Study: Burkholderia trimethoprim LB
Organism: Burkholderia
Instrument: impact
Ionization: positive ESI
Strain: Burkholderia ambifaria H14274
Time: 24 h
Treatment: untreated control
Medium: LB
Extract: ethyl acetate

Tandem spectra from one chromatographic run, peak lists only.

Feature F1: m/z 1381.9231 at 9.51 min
TOP (> 70 %):
256.169
MID (10–30 %):
257.173 631.419
LOW (≤ 10 %):
632.423

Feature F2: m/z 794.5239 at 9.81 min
TOP (> 70 %):
280.168
MID (10–30 %):
281.171 537.344
LOW (≤ 10 %):
298.178 538.347

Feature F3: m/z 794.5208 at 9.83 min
TOP (> 70 %):
280.167
MID (10–30 %):
281.171 537.344
LOW (≤ 10 %):
298.180 538.349

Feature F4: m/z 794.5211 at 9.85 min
TOP (> 70 %):
280.167
MID (10–30 %):
281.171 537.345
LOW (≤ 10 %):
298.178 538.349

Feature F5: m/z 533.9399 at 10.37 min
TOP (> 70 %):
278.971
MID (10–30 %):
74.931 166.005 276.960 278.151 280.967 405.950
LOW (≤ 10 %):
76.927 142.054 165.021 177.022 183.972 193.018 279.974 294.973 296.981 404.951 405.453 406.448

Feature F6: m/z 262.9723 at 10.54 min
TOP (> 70 %):
190.030
HIGH (30–70 %):
191.036 192.027 224.998 226.006 226.996 228.003 260.975 262.972
MID (10–30 %):
155.061 197.988 199.986 229.000
LOW (≤ 10 %):
156.068 164.027 193.033 230.002

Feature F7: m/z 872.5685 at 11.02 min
TOP (> 70 %):
306.184
MID (10–30 %):
307.187 589.376
LOW (≤ 10 %):
324.194 590.380

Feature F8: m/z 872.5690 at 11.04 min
TOP (> 70 %):
306.183
MID (10–30 %):
307.187 589.376
LOW (≤ 10 %):
324.194 590.379

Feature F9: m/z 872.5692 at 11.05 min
TOP (> 70 %):
306.183
MID (10–30 %):
307.187 589.375
LOW (≤ 10 %):
324.194 590.378

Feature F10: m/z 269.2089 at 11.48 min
TOP (> 70 %):
269.209
LOW (≤ 10 %):
173.085

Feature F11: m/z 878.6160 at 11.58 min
TOP (> 70 %):
308.199
MID (10–30 %):
309.203 593.408
LOW (≤ 10 %):
326.210 594.410

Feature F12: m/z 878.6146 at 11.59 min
TOP (> 70 %):
308.199
MID (10–30 %):
309.202 593.408
LOW (≤ 10 %):
326.210 594.411

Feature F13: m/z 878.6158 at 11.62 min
TOP (> 70 %):
308.199
MID (10–30 %):
309.203 593.407
LOW (≤ 10 %):
326.210 594.411

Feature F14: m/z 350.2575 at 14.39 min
TOP (> 70 %):
350.258
HIGH (30–70 %):
112.028 131.001 231.143
MID (10–30 %):
223.048 295.193 313.204
LOW (≤ 10 %):
112.991 121.034 149.011 331.216

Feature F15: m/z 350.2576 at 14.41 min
TOP (> 70 %):
112.028 350.258
HIGH (30–70 %):
131.001 231.143
MID (10–30 %):
149.011 223.048 295.194 313.204 331.216
LOW (≤ 10 %):
84.015 90.014 95.085 99.020 103.023 112.992 121.034

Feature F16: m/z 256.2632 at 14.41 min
TOP (> 70 %):
256.263
MID (10–30 %):
173.084
LOW (≤ 10 %):
88.075 144.080 184.075 198.091

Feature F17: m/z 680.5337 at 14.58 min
TOP (> 70 %):
353.266
HIGH (30–70 %):
350.258
MID (10–30 %):
350.760 354.270 515.396 515.898
LOW (≤ 10 %):
231.143 351.261 516.398

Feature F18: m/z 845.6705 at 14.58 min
TOP (> 70 %):
350.258
HIGH (30–70 %):
350.760 515.396
MID (10–30 %):
351.261 515.898 516.400

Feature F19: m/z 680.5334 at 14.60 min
TOP (> 70 %):
353.267
HIGH (30–70 %):
350.258
MID (10–30 %):
350.760 354.270 515.396 515.898
LOW (≤ 10 %):
231.143 351.262 516.400

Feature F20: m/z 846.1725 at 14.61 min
TOP (> 70 %):
350.258
HIGH (30–70 %):
350.760 515.396
MID (10–30 %):
351.261 515.898 516.398

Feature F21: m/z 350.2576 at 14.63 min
TOP (> 70 %):
350.258
HIGH (30–70 %):
131.001
MID (10–30 %):
112.028 231.143 295.194 313.204 331.216
LOW (≤ 10 %):
85.101 95.085 98.974 112.992 149.013 223.047 296.200 314.207

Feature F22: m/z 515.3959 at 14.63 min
TOP (> 70 %):
350.258
HIGH (30–70 %):
231.143 350.760 515.396
MID (10–30 %):
112.028 131.001 223.050 295.194 351.261 387.242
LOW (≤ 10 %):
95.085 240.148 313.205 331.216

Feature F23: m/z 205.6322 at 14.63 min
TOP (> 70 %):
131.001
MID (10–30 %):
82.980 95.085 112.991 149.012
LOW (≤ 10 %):
81.069 85.101 98.975 109.102

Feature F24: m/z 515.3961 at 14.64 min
TOP (> 70 %):
350.258
HIGH (30–70 %):
112.028 231.143 350.759 515.395
MID (10–30 %):
131.002 223.049 295.195 313.204 331.216 387.241
LOW (≤ 10 %):
85.101 240.149 351.260 388.245

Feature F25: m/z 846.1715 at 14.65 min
TOP (> 70 %):
350.258
HIGH (30–70 %):
350.759 515.395
MID (10–30 %):
351.261 515.897
LOW (≤ 10 %):
516.398

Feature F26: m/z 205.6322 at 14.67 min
TOP (> 70 %):
131.002
MID (10–30 %):
82.980 98.975 112.992 149.012
LOW (≤ 10 %):
81.069 83.085 95.085 109.101

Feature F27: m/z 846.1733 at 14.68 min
TOP (> 70 %):
350.258
HIGH (30–70 %):
350.760 515.396 515.898
MID (10–30 %):
351.261 516.400

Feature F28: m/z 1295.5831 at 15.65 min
TOP (> 70 %):
659.286
HIGH (30–70 %):
660.290 1295.585
MID (10–30 %):
977.435 977.938
LOW (≤ 10 %):
661.294 978.437 1293.079 1293.578

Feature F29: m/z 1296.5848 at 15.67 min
TOP (> 70 %):
659.287
HIGH (30–70 %):
660.291 1296.588
MID (10–30 %):
977.436 977.938
LOW (≤ 10 %):
661.293 978.439 1293.079 1293.583 1294.084

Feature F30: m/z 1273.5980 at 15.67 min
TOP (> 70 %):
637.305
HIGH (30–70 %):
638.309 1273.602
MID (10–30 %):
581.243
LOW (≤ 10 %):
639.312
